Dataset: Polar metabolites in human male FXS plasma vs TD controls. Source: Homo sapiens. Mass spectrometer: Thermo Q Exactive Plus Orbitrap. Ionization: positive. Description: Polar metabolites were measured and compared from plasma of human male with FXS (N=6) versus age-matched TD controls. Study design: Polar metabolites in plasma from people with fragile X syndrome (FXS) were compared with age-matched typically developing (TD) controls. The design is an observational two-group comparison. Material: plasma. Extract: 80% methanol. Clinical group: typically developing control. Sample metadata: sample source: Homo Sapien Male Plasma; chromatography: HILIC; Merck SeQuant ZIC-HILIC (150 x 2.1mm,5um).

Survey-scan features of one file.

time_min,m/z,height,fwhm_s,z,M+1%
0.82,223.074,5.8e4,45,-,-
0.82,279.059,5.1e4,27,-,-
0.84,208.023,1.2e5,19,-,-
0.84,130.163,7.6e4,23,-,-
0.84,150.091,4.2e4,20,-,-
0.87,178.132,1.1e5,64,-,-
0.87,217.097,5.2e4,9,-,-
0.87,128.090,5.0e4,25,-,-
0.87,178.108,4.3e4,13,-,-
0.87,164.057,4.3e4,14,-,-
0.89,409.183,5.6e4,49,-,-
0.89,191.092,5.4e4,12,-,-
0.89,189.066,4.1e4,9,-,-
0.89,236.103,4.1e4,23,-,-
0.92,128.082,3.4e5,104,-,-
0.92,91.055,2.9e5,22,-,-
0.92,193.108,7.5e4,69,-,-
0.92,176.082,6.1e4,20,-,-
0.92,388.253,5.9e4,39,-,-
0.92,663.452,5.4e4,13,-,-
0.92,150.066,5.1e4,32,-,-
0.92,206.067,5.0e4,33,-,-
0.92,282.119,4.6e4,13,-,-
0.92,318.077,4.6e4,7,-,-
0.92,225.087,4.5e4,38,-,-
0.92,83.050,3.9e4,14,-,-
0.94,157.170,9.8e4,32,-,-
0.94,283.175,4.9e4,10,-,-
0.94,252.144,3.9e4,12,-,-
0.96,196.097,5.3e4,17,-,-
0.96,224.139,5.0e4,19,-,-
0.96,453.209,4.7e4,26,-,-
0.96,104.037,3.7e4,9,-,-
0.99,118.082,9.4e4,39,-,-
0.99,205.108,5.8e4,46,-,-
0.99,135.055,5.6e4,59,-,-
0.99,353.145,5.5e4,42,-,-
1.01,137.071,2.3e5,71,-,-
1.01,444.123,6.4e4,12,-,-
1.01,192.088,5.7e4,6,-,-
